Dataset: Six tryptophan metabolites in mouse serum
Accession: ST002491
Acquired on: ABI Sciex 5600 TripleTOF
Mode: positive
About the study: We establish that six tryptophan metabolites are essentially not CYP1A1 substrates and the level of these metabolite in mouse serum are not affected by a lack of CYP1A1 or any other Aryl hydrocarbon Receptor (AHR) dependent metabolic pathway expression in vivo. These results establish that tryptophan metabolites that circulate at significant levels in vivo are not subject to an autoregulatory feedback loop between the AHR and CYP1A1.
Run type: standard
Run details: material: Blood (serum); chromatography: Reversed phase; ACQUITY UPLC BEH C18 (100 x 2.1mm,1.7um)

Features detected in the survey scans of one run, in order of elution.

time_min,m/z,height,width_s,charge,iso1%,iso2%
19.17,420.2535,6.9e2,24,-,-,-
19.17,389.2514,5.3e2,17,-,-,-
19.17,319.1918,4.8e2,21,-,-,-
19.21,843.5242,1.2e3,19,-,-,-
19.21,496.3390,1.0e3,19,-,-,-
19.21,213.1102,8.7e2,33,-,-,-
19.21,367.2677,4.4e2,19,-,-,-
19.25,845.5318,1.3e3,12,-,-,-
19.25,832.4958,1.1e3,14,-,-,-
19.25,944.3999,1.0e3,12,-,-,-
19.25,876.5072,6.8e2,10,-,-,-
19.25,217.1025,5.9e2,14,-,-,-
19.25,865.5328,5.5e2,12,-,-,-
19.29,858.5009,5.2e2,12,-,-,-
19.29,393.2949,3.7e2,14,-,-,-
19.32,575.5015,8.2e2,12,-,-,-
19.32,945.3873,7.5e2,7,-,-,-
19.32,309.1294,3.9e2,21,-,-,-
19.32,209.9344,3.3e2,14,-,-,-
19.32,942.3893,2.7e2,14,-,-,-
19.32,313.1614,2.5e2,12,-,-,-
19.36,465.2121,4.5e2,14,-,-,-
19.36,315.1755,3.9e2,19,-,-,-
19.36,343.1735,2.7e2,14,-,-,-
19.36,184.8848,2.6e2,21,-,-,-
19.44,55.0084,2.0e2,10,-,-,-
19.48,348.7822,4.5e2,17,-,-,-
19.48,282.9101,4.3e2,21,-,-,-
19.48,313.8135,4.0e2,21,-,-,-
19.48,129.9343,2.3e2,10,-,-,-
19.48,350.7816,2.2e2,14,-,-,-
19.52,213.8886,1.2e3,17,1,26,-
19.52,172.9563,9.2e2,21,-,-,-
19.52,239.8893,8.7e2,17,1,22,-
19.52,370.8345,6.9e2,24,1,34,-
19.52,284.8345,5.5e2,14,-,-,-
19.52,387.8159,4.2e2,24,-,-,-
19.52,286.8312,4.2e2,19,-,-,-
19.52,314.8243,3.4e2,12,-,-,-
19.52,90.9032,3.2e2,19,-,-,-
19.52,330.8161,3.1e2,17,-,-,-
19.52,349.7917,3.1e2,21,-,-,-
19.52,465.7130,2.6e2,17,-,-,-
19.52,165.9824,2.1e2,14,-,-,-
19.52,135.9260,1.7e2,17,-,-,-
19.56,358.8123,1.3e3,14,1,35,-
19.56,420.7877,7.9e2,19,-,-,-
19.56,270.8872,5.8e2,17,-,-,-
19.56,391.7816,5.8e2,12,-,-,-
19.56,212.8813,5.1e2,17,-,-,-
19.56,411.7585,4.9e2,12,-,-,-
19.56,274.8578,4.8e2,21,-,-,-
19.56,346.7896,4.4e2,19,-,-,-
19.56,292.8664,4.0e2,19,-,-,-
19.56,377.7887,3.9e2,19,-,-,-
19.56,254.9125,3.7e2,10,-,-,-
19.56,351.7900,3.6e2,19,-,-,-
19.56,556.6841,3.6e2,12,-,-,-
19.56,951.4201,3.3e2,19,-,-,-
19.56,132.9626,3.1e2,17,-,-,-
19.56,356.8140,3.1e2,19,-,-,-
19.56,528.6888,2.9e2,19,-,-,-
19.56,271.8912,2.7e2,19,-,-,-
19.56,498.6857,2.2e2,12,-,-,-
19.56,150.9305,2.0e2,24,-,-,-
19.60,172.9769,9.0e2,24,-,-,-
19.60,120.9683,8.8e2,29,-,-,-
19.60,296.8591,7.5e2,24,-,-,-
19.60,76.4861,5.4e2,26,-,-,-
19.60,320.7860,3.8e2,14,-,-,-
19.60,81.9993,3.7e2,24,-,-,-
19.60,275.8628,3.6e2,24,-,-,-
19.60,466.7179,2.9e2,19,-,-,-
19.60,537.7160,2.6e2,19,-,-,-
19.60,98.4488,2.2e2,24,-,-,-
19.60,176.9274,1.8e2,17,-,-,-
19.64,513.8179,1.1e3,21,-,-,-
19.64,560.6805,4.9e2,19,-,-,-
19.64,329.8094,2.6e2,21,-,-,-
19.64,355.7603,2.6e2,24,-,-,-
19.64,335.2883,2.1e2,17,-,-,-
19.64,298.8563,2.0e2,19,-,-,-
19.68,260.8704,7.7e2,21,-,-,-
19.68,470.6883,4.3e2,24,-,-,-
19.68,465.7838,3.4e2,14,-,-,-
19.68,247.8933,3.0e2,19,-,-,-
19.68,354.7689,3.0e2,12,-,-,-
19.68,282.8395,2.3e2,19,-,-,-
19.68,153.9834,1.9e2,19,-,-,-
19.68,71.4888,1.8e2,26,-,-,-
19.72,480.7168,1.0e3,24,-,-,-
19.72,90.4895,7.6e2,24,-,-,-
19.72,298.8224,4.8e2,14,-,-,-
19.72,479.7125,4.6e2,24,-,-,-
19.72,364.7948,4.3e2,14,-,-,-
19.72,595.6490,4.1e2,14,-,-,-
19.72,257.8958,2.8e2,14,-,-,-
19.76,95.9531,5.7e2,29,-,-,-
19.76,215.8659,2.1e2,10,-,-,-
19.80,265.8634,2.5e2,19,-,-,-
